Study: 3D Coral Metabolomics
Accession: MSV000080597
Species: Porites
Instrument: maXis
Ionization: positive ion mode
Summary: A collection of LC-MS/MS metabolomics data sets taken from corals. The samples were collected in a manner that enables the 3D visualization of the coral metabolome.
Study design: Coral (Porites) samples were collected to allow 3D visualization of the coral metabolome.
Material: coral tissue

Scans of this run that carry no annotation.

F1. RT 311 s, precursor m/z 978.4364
96.9208, 143
99.0795, 136
107.0844, 156
119.0090, 127
161.1277, 138
177.0380, 159
179.0432, 138
272.2438, 140
297.2567, 152
307.2454, 173
314.1549, 124
320.0807, 175
326.2484, 246
353.0686, 127
361.0735, 274
362.0889, 182
396.3305, 163
405.3161, 166
406.3178, 249
423.3212, 198
424.3271, 205
425.3313, 186
441.3403, 239
446.2028, 124
463.3203, 207
486.8840, 124
537.1028, 472
618.3678, 140
680.7461, 152
773.4123, 124
785.8563, 131
801.4015, 682
802.4094, 242
803.4307, 184
877.5516, 166
978.4381, 999

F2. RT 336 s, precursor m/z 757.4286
139.8899, 69
267.1024, 85
297.1449, 63
329.7620, 77
337.0977, 62
343.2220, 142
345.2323, 82
346.2504, 84
355.8482, 58
356.8914, 77
359.1707, 60
394.9109, 73
399.2166, 63
408.7896, 62
415.2212, 65
416.8371, 76
432.7198, 60
437.1935, 999
437.2620, 104
438.1935, 624
438.2453, 81
439.0304, 63
439.2018, 124
439.3970, 59
440.8274, 65
455.1107, 80
468.1067, 85
499.1672, 69
537.6268, 60
541.9126, 63
612.3713, 87
619.1043, 59
658.7388, 70
670.7058, 59
672.3593, 73
694.2712, 69

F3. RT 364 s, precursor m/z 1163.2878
123.9384, 119
124.0425, 159
135.0009, 89
165.9270, 108
169.0423, 112
242.2457, 108
242.2853, 999
243.2875, 377
244.2889, 131
301.1783, 136
322.0578, 103
337.1018, 94
338.0989, 91
345.2049, 84
390.9317, 96
401.2254, 103
445.2673, 96
451.7758, 136
468.9851, 124
506.2410, 115
508.1705, 110
524.6354, 110
534.7782, 87
574.0799, 80
655.3971, 101
715.8439, 133
778.9290, 108
804.3314, 115
808.6839, 80
841.5493, 98
877.9706, 96
921.9997, 101
922.1343, 87
923.2635, 108
966.5102, 115
1095.6260, 87

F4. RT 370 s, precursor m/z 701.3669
168.0461, 108
186.9948, 60
200.0958, 73
203.0564, 87
213.0857, 96
221.0604, 61
230.8790, 61
246.9836, 65
270.2304, 102
270.7699, 93
306.9493, 79
307.1270, 67
313.0989, 67
327.2258, 79
335.1518, 64
337.1046, 999
338.1076, 374
343.1469, 61
383.2114, 89
386.2371, 70
387.2496, 218
388.2516, 67
412.7300, 61
419.7420, 60
429.2477, 68
453.1158, 61
461.1357, 62
493.0707, 64
503.3109, 67
521.0986, 86
531.2394, 67
537.1617, 61
543.0472, 65
543.3206, 79
590.0541, 62
601.3634, 83

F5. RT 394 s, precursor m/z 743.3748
117.0675, 80
207.9375, 64
212.9464, 85
235.9963, 63
249.9037, 68
269.2215, 59
299.0497, 76
309.2161, 313
310.2211, 55
310.2491, 59
316.1628, 62
337.1044, 999
337.1707, 150
337.2292, 76
338.1081, 396
338.1582, 67
339.1044, 53
341.2419, 79
360.1434, 66
364.8326, 79
369.2354, 165
370.2479, 109
386.2388, 57
403.1583, 67
429.2544, 110
435.0783, 79
467.0966, 64
499.9892, 66
514.9543, 72
537.2213, 56
543.9506, 90
559.0144, 87
570.9970, 57
599.1909, 59
611.0537, 59
647.1780, 61

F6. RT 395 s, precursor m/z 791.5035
125.0317, 72
147.1189, 62
157.0559, 69
168.0331, 70
272.6965, 49
309.2179, 59
325.2138, 132
325.2653, 60
326.2160, 82
343.2314, 62
369.2459, 49
370.2326, 62
385.2351, 999
385.2860, 78
386.2417, 313
386.4127, 66
387.1477, 47
387.2362, 95
389.2469, 61
425.0898, 47
449.1005, 56
500.2604, 67
527.1648, 48
530.9872, 59
562.1396, 57
605.2154, 47
606.7421, 49
609.9094, 47
614.2568, 76
627.1082, 47
628.2935, 52
639.1272, 52
644.0213, 49
696.1687, 47
728.9219, 50
783.5118, 54

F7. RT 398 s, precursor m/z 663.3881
150.9996, 45
173.0222, 46
214.1782, 49
228.1325, 48
253.1731, 67
276.2336, 51
276.9014, 57
301.1379, 115
303.1476, 55
311.1182, 57
316.1948, 48
316.7924, 53
325.2149, 382
325.2693, 61
326.2166, 135
329.3256, 55
335.1627, 80
335.2464, 45
365.0074, 49
373.1147, 65
379.8877, 46
385.2332, 999
385.2988, 65
386.2381, 429
387.2515, 118
388.8354, 46
389.4668, 56
395.0929, 51
409.0431, 51
460.8241, 52
515.0989, 47
554.2498, 48
581.2507, 57
609.1293, 68
630.3383, 46
631.9514, 52

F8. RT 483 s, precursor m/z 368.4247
80.9465, 75
95.0881, 110
151.1463, 115
162.1412, 58
164.9247, 95
175.0968, 95
201.0531, 56
202.0097, 58
213.0120, 93
215.0927, 81
219.1053, 119
241.0837, 54
315.0930, 64
324.3209, 146
327.0786, 81
338.2816, 80
368.4237, 999

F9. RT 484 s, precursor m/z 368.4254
81.0718, 137
96.9249, 91
106.0687, 118
126.0453, 115
140.0947, 71
145.1032, 66
147.0926, 65
147.1167, 68
149.0179, 101
152.0911, 72
164.9273, 79
175.0390, 72
180.9075, 52
184.8997, 71
211.2127, 79
213.0134, 101
240.1434, 74
324.3200, 52
324.9718, 55
325.3303, 46
366.1822, 80
368.4261, 999

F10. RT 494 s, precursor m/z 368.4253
95.0843, 226
101.0682, 180
142.9965, 134
154.9804, 249
164.9222, 160
167.0428, 164
173.0878, 147
184.0330, 236
191.1744, 206
213.1150, 128
217.1326, 154
293.0409, 108
298.9058, 134
299.1774, 183
310.1376, 131
324.3221, 134
331.2153, 216
368.4264, 999

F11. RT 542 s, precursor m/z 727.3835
60.8888, 99
82.9475, 97
87.0432, 145
109.1058, 114
140.0736, 86
154.9631, 134
185.1566, 145
195.1194, 110
205.0528, 127
210.0443, 114
231.0656, 95
233.0712, 132
242.8540, 106
255.0938, 106
273.0911, 130
289.9424, 95
297.2037, 104
297.9169, 86
300.7957, 110
314.7758, 95
322.8076, 99
331.8452, 95
334.9121, 121
335.1413, 117
335.2250, 91
337.1046, 999
337.1442, 147
338.1099, 153
340.4021, 99
349.8893, 119
414.2706, 114
427.2039, 99
433.2608, 91
508.6549, 93
681.7329, 123
723.4272, 91

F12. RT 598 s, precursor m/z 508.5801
90.9760, 73
120.9889, 83
146.0605, 85
147.0110, 78
178.9747, 104
182.8973, 97
184.8853, 111
190.0212, 132
192.1077, 96
209.9930, 66
217.9570, 109
235.0937, 97
244.8441, 108
252.8768, 89
263.1483, 116
270.3131, 75
281.1393, 66
304.9755, 85
309.0576, 70
316.1570, 89
319.2289, 83
337.1139, 68
338.1109, 68
339.0948, 104
347.7924, 80
365.1327, 104
371.1544, 83
378.1089, 106
429.8220, 97
463.2142, 99
469.3697, 78
473.3228, 78
503.5446, 83
506.3185, 71
506.5598, 135
508.5807, 999

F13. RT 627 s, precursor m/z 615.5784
89.0614, 99
107.9667, 123
123.0372, 169
132.9852, 99
133.1159, 105
147.0131, 95
176.0662, 111
177.0567, 125
200.8559, 93
202.9942, 175
207.1131, 119
213.9835, 131
216.9268, 123
225.1044, 101
242.9238, 111
249.1441, 97
254.8271, 141
255.1223, 103
264.8517, 125
282.3029, 149
299.1602, 161
301.1094, 105
313.1238, 111
315.1638, 109
315.9831, 99
365.1901, 105
407.2484, 111
445.0661, 135
445.3220, 97
507.9601, 101
559.5230, 111
589.0894, 125
593.0426, 123
595.0193, 105
613.5092, 149
615.5793, 999

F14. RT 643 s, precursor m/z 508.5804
89.0593, 187
93.0443, 113
99.9598, 113
107.9726, 113
117.0630, 151
133.9632, 146
136.0402, 144
151.0164, 144
183.0602, 118
185.8951, 139
192.0763, 151
198.8627, 113
205.0891, 135
206.8889, 139
215.8946, 123
221.9978, 123
248.1617, 411
251.0421, 132
254.0653, 139
254.2871, 265
268.1100, 151
272.0793, 120
275.1075, 144
298.0188, 139
303.1504, 151
309.1292, 151
321.0623, 154
324.2760, 120
335.1656, 118
395.1039, 128
464.5169, 255
465.5015, 135
465.5291, 111
469.3689, 146
505.2992, 113
508.5778, 999

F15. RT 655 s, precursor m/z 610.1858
65.9942, 139
85.1015, 167
90.9779, 135
96.9232, 244
112.9178, 128
138.0790, 126
147.0713, 150
149.0463, 244
150.0437, 135
162.0835, 124
167.0528, 163
176.0641, 122
221.0864, 336
222.0864, 143
233.0308, 272
234.0227, 128
239.0944, 742
240.0948, 240
241.0890, 122
266.9978, 130
270.9771, 124
281.0489, 240
283.2531, 126
285.0097, 319
295.1400, 139
299.0599, 456
300.3018, 133
303.0171, 141
309.3242, 173
313.8498, 135
355.0715, 999
356.0712, 310
359.0312, 126
359.0593, 150
372.7437, 128
419.0003, 163

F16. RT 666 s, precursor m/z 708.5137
80.9523, 303
134.9993, 113
147.0210, 139
172.1171, 197
196.8693, 225
198.8653, 147
203.0320, 111
205.0965, 115
219.9282, 130
233.0255, 139
241.7305, 130
254.8251, 111
278.9244, 132
286.9827, 143
310.9938, 156
329.1471, 115
337.0962, 141
389.1984, 119
440.2227, 119
446.8397, 111
495.2675, 730
496.2703, 236
497.2910, 132
551.3313, 999
552.3359, 245
586.0324, 126
593.2003, 119
598.1538, 145
607.3921, 839
608.3966, 499
609.4012, 111
663.4583, 741
664.4557, 787
665.4614, 113
666.4794, 119
705.9734, 124

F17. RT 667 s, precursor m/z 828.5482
90.9778, 40
102.9395, 39
108.0806, 37
123.0485, 34
124.0898, 120
124.9321, 35
125.0366, 39
125.0735, 41
147.0760, 36
148.0874, 91
162.1029, 58
163.1016, 69
163.1277, 47
164.0939, 34
164.1212, 38
165.1139, 198
166.0990, 999
166.1331, 64
167.1005, 51
168.0962, 34
168.1118, 54
169.1168, 54
170.0548, 46
170.1292, 37
191.0511, 37
196.8646, 33
234.1137, 33
284.2541, 35
366.1868, 38
372.7396, 37
479.2268, 38
607.4132, 34
611.5425, 41
663.4537, 48
685.4437, 49
686.4395, 34

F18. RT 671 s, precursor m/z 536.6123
63.9716, 92
134.9982, 99
162.0547, 132
175.0358, 95
176.0648, 115
179.0667, 92
191.1022, 105
195.0243, 113
200.9595, 115
207.0609, 105
208.8911, 132
213.0388, 115
219.0135, 115
239.1425, 109
266.8453, 107
268.9992, 121
274.8734, 121
281.3076, 95
282.2826, 314
283.2909, 117
288.1130, 111
289.1328, 97
333.1721, 109
333.1978, 95
336.1525, 107
355.0979, 127
375.1939, 97
385.1469, 95
417.2644, 101
435.3594, 117
477.2289, 92
497.2850, 95
498.2695, 107
499.3084, 99
534.6089, 132
536.6129, 999

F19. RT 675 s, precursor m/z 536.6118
80.9536, 175
97.0696, 175
137.1014, 162
148.9377, 165
159.9967, 156
162.0438, 165
177.0855, 208
183.0982, 141
186.8779, 196
193.1913, 160
196.8735, 144
205.1037, 184
217.0385, 150
218.9227, 138
219.1316, 138
237.1184, 180
239.1368, 211
251.1402, 138
254.2622, 135
260.0670, 138
271.3261, 162
282.2805, 505
284.3369, 141
298.3536, 147
306.8865, 144
308.8746, 153
340.2621, 165
350.2680, 160
391.0256, 156
410.0607, 147
475.3687, 141
495.5233, 205
532.0688, 190
533.8540, 153
534.5983, 229
536.6135, 999

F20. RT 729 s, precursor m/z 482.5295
95.0494, 44
99.0817, 40
107.9668, 40
122.0316, 48
129.9539, 39
132.9899, 43
163.0009, 46
188.0294, 46
190.0547, 39
216.9335, 40
226.2527, 78
230.2497, 48
231.2497, 47
233.0197, 81
240.9327, 42
243.0324, 46
254.2841, 143
258.2782, 98
268.2965, 49
270.1426, 45
272.8480, 40
279.1656, 54
282.3166, 69
284.0693, 45
301.1060, 42
334.3739, 46
337.1083, 84
347.0283, 50
358.1625, 45
380.3416, 43
421.1855, 53
426.2304, 49
464.3519, 43
464.5216, 72
465.5658, 49
482.5290, 999

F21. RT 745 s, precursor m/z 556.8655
113.0617, 560
133.0831, 889
135.0039, 573
142.9924, 779
158.0724, 707
163.0012, 926
165.0634, 804
167.0050, 585
172.0388, 804
181.1223, 670
190.9774, 731
199.9845, 585
223.0582, 779
226.9793, 585
231.0947, 926
241.1282, 609
244.9679, 999
248.9821, 987
254.8283, 560
255.2410, 634
269.1873, 609
278.8812, 658
283.8996, 621
304.9830, 560
307.0242, 573
319.0023, 840
337.1071, 609
344.1806, 719
345.1770, 646
357.0776, 634
371.2070, 646
386.1845, 670
413.2817, 658
432.9606, 609
447.7561, 682
465.5283, 695

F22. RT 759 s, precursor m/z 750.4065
148.0152, 67
183.0584, 78
196.8614, 74
216.9280, 149
225.9137, 61
226.9590, 71
254.8259, 64
255.0179, 66
255.0433, 66
259.9684, 79
283.0821, 74
286.9111, 63
292.9460, 122
298.0202, 62
309.1271, 64
346.3070, 62
408.1521, 67
410.8473, 71
425.1935, 74
476.9142, 66
510.5087, 63
510.5631, 231
511.5710, 93
517.0280, 64
580.9791, 68
625.3540, 91
668.5217, 85
695.0278, 74
704.6565, 71
706.8534, 71
709.3804, 999
710.3810, 367
710.4541, 83
711.3743, 379
712.3819, 175
713.3657, 63

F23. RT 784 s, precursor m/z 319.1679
50.0344, 80
70.9411, 78
85.9380, 100
107.0592, 91
125.0723, 85
137.0671, 86
153.0664, 95
158.0521, 81
169.1127, 124
177.1207, 103
198.0854, 93
199.0998, 173
212.1012, 112
213.1138, 374
213.1557, 95
214.1209, 76
220.0841, 115
229.0050, 81
230.0802, 102
237.1140, 381
238.0878, 90
238.1167, 178
239.1010, 102
244.0878, 93
251.1098, 100
257.1465, 76
258.0238, 90
258.1196, 90
260.1195, 95
261.1161, 91
262.1172, 97
263.1290, 107
278.1347, 315
287.1237, 91
303.1350, 83
319.1686, 999

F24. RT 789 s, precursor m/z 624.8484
57.0187, 73
77.0075, 94
90.9758, 94
131.1738, 62
144.9238, 97
158.9662, 198
162.8840, 78
186.8131, 83
215.1456, 85
216.9234, 152
218.9356, 123
219.1234, 59
224.0204, 77
225.0331, 97
226.9525, 999
234.9172, 70
254.8814, 97
271.9067, 61
284.2940, 61
298.0236, 69
310.3025, 94
334.0399, 65
342.0511, 70
344.8694, 69
350.2131, 67
350.8905, 69
352.8886, 124
362.9181, 93
366.9857, 80
383.1617, 91
420.8951, 70
422.8806, 77
433.4101, 67
460.9787, 109
514.3560, 75
540.9982, 69

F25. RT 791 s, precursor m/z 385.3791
81.0676, 117
101.0603, 99
113.0993, 103
127.9270, 55
197.0793, 117
211.2100, 90
212.9991, 134
216.1264, 129
218.0917, 68
225.1225, 74
227.0893, 80
237.1160, 88
240.1221, 134
242.1254, 78
253.1041, 119
259.1485, 109
267.1453, 105
273.8112, 80
285.1930, 68
288.1278, 142
299.1880, 72
311.2241, 64
321.0352, 56
321.1492, 99
324.3266, 999
325.1586, 109
325.3303, 205
326.3402, 111
327.1726, 80
329.1207, 76
332.1243, 60
341.1914, 121
342.1504, 97
344.1720, 92
370.1532, 68
371.1712, 80
